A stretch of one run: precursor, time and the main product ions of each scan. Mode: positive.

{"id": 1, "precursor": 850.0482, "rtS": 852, "m_z": [227.923, 236.957, 299.929, 319.934, 340.922, 543.955, 675.983, 808.004, 809.007, 850.045], "intensity": [687, 854, 745, 963, 737, 678, 754, 10000, 1709, 2747]}

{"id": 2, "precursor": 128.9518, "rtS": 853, "m_z": [83.074, 84.044, 84.083, 103.948, 107.951, 108.964, 110.974, 118.946, 119.032, 128.952], "intensity": [575, 620, 605, 635, 590, 742, 1074, 999, 983, 10000]}

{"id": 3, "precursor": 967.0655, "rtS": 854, "m_z": [192.973, 339.952, 451.955, 505.337, 677.969, 705.207, 790.001, 922.009, 923.016, 924.012], "intensity": [1797, 1333, 1710, 986, 1565, 1160, 1188, 10000, 2522, 1072]}

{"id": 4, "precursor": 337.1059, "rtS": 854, "m_z": [129.866, 166.978, 171.009, 239.835, 260.325, 271.859, 294.895, 295.057, 318.213, 337.105], "intensity": [1364, 1224, 1469, 1224, 1399, 1399, 1259, 1259, 1714, 10000]}

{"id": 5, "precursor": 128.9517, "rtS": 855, "m_z": [83.049, 87.019, 88.953, 100.998, 111.085, 114.975, 117.039, 118.941, 126.965, 128.953], "intensity": [1401, 1636, 3972, 2430, 2196, 3225, 1869, 2196, 1449, 10000]}

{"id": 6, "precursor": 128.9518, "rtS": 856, "m_z": [86.955, 88.954, 105.021, 106.982, 111.972, 118.927, 118.945, 119.953, 126.046, 128.951], "intensity": [702, 634, 788, 634, 856, 599, 548, 805, 685, 10000]}

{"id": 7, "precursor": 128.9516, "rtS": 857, "m_z": [82.066, 84.045, 84.962, 86.098, 97.009, 100.086, 103.984, 118.037, 126.017, 128.951], "intensity": [844, 1091, 1276, 844, 1584, 782, 515, 1338, 741, 10000]}

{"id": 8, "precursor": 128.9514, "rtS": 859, "m_z": [88.112, 88.953, 92.012, 93.019, 101.997, 107.028, 110.978, 111.970, 115.950, 128.952], "intensity": [412, 322, 394, 322, 322, 421, 609, 304, 483, 10000]}

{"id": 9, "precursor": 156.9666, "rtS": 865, "m_z": [88.967, 95.089, 106.993, 116.977, 125.006, 128.951, 133.005, 135.010, 139.961, 144.963], "intensity": [1666, 2062, 3948, 2280, 4824, 10000, 1930, 2018, 3376, 1710]}

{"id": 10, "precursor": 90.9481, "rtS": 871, "m_z": [76.517, 79.020, 85.522, 87.005, 88.026], "intensity": [1587, 3015, 912, 992, 10000]}

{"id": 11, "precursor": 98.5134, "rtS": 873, "m_z": [79.020, 80.973, 87.006, 88.022, 90.047, 96.009, 97.013], "intensity": [2162, 1428, 10000, 2124, 502, 9072, 2355]}

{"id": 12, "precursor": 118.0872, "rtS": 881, "m_z": [85.944, 88.935, 97.974, 99.005, 99.045, 101.023, 114.956, 118.087], "intensity": [762, 508, 495, 254, 533, 381, 381, 10000]}

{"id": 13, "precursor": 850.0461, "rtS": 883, "m_z": [175.991, 319.932, 675.968, 808.004, 808.999, 850.046], "intensity": [403, 495, 511, 10000, 2646, 1700]}

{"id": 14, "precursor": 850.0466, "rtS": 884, "m_z": [227.927, 245.939, 431.947, 563.969, 675.980, 808.001, 809.004, 850.055], "intensity": [472, 760, 451, 598, 656, 10000, 2188, 2046]}

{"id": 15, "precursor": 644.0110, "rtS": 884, "m_z": [129.091, 246.892, 272.855, 289.936, 352.906, 378.808, 402.658, 470.916, 517.880, 644.007], "intensity": [1458, 1093, 1060, 1622, 1126, 1655, 1027, 1490, 1688, 10000]}

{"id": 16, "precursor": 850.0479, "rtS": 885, "m_z": [175.990, 299.929, 319.931, 675.971, 808.002, 808.997, 810.032, 850.051], "intensity": [561, 526, 584, 746, 10000, 2191, 503, 2196]}

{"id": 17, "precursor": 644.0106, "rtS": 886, "m_z": [272.915, 324.327, 459.324, 470.283, 474.925, 494.117, 531.602, 564.379, 564.875, 644.014], "intensity": [1287, 1360, 1396, 1508, 1287, 1250, 1471, 1323, 1213, 10000]}

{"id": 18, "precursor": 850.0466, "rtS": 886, "m_z": [228.908, 245.938, 543.964, 675.976, 808.001, 809.004, 810.004, 850.040], "intensity": [436, 597, 472, 908, 10000, 1329, 572, 1536]}

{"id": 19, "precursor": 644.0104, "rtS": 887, "m_z": [282.912, 380.882, 384.847, 395.883, 416.857, 418.736, 442.800, 478.288, 488.920, 644.006], "intensity": [1055, 1166, 778, 917, 972, 695, 889, 833, 806, 10000]}

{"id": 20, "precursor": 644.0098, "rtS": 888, "m_z": [136.933, 155.042, 221.996, 314.906, 318.989, 440.393, 455.038, 531.952, 541.753, 644.010], "intensity": [948, 891, 1178, 1035, 862, 1063, 977, 1092, 948, 10000]}

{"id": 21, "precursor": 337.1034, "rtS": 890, "m_z": [138.985, 159.974, 160.992, 179.065, 203.146, 213.947, 259.024, 260.985, 293.147, 337.102], "intensity": [1226, 1161, 1032, 1161, 1226, 1032, 1194, 1355, 1097, 10000]}

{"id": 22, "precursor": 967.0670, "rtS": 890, "m_z": [227.916, 247.936, 292.925, 472.703, 626.700, 675.976, 789.992, 871.792, 922.006, 923.017], "intensity": [852, 1121, 1211, 852, 919, 1345, 2600, 1211, 10000, 1592]}

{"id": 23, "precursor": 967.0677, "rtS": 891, "m_z": [250.916, 275.954, 297.923, 371.207, 473.008, 685.709, 869.925, 890.024, 922.004, 925.010], "intensity": [1862, 1172, 1058, 1333, 1080, 1448, 1035, 1104, 10000, 1058]}

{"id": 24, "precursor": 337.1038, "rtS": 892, "m_z": [83.090, 143.961, 195.021, 225.874, 277.212, 291.901, 295.045, 296.837, 333.173, 337.102], "intensity": [966, 1169, 1236, 876, 989, 989, 854, 944, 1281, 10000]}

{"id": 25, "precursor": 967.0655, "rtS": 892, "m_z": [229.923, 237.877, 396.226, 445.845, 715.614, 789.983, 826.698, 921.755, 922.010, 923.023], "intensity": [604, 705, 956, 806, 671, 1124, 638, 621, 10000, 1627]}

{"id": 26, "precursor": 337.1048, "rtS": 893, "m_z": [121.070, 126.856, 186.967, 215.062, 243.217, 245.026, 290.981, 333.161, 334.941, 337.105], "intensity": [1320, 1146, 1042, 1007, 1354, 1007, 1354, 1180, 903, 10000]}

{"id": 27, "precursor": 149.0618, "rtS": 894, "m_z": [84.961, 102.973, 118.943, 118.970, 120.946, 122.024, 128.943, 130.011, 136.999, 149.060], "intensity": [8267, 4336, 2255, 1908, 3064, 2600, 2312, 2255, 1908, 10000]}

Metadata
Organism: Mus musculus
Mass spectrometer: maXis 4G
This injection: extract: methanol; dose: undiluted; material: peripheral blood plasma; setting: germ-free
Data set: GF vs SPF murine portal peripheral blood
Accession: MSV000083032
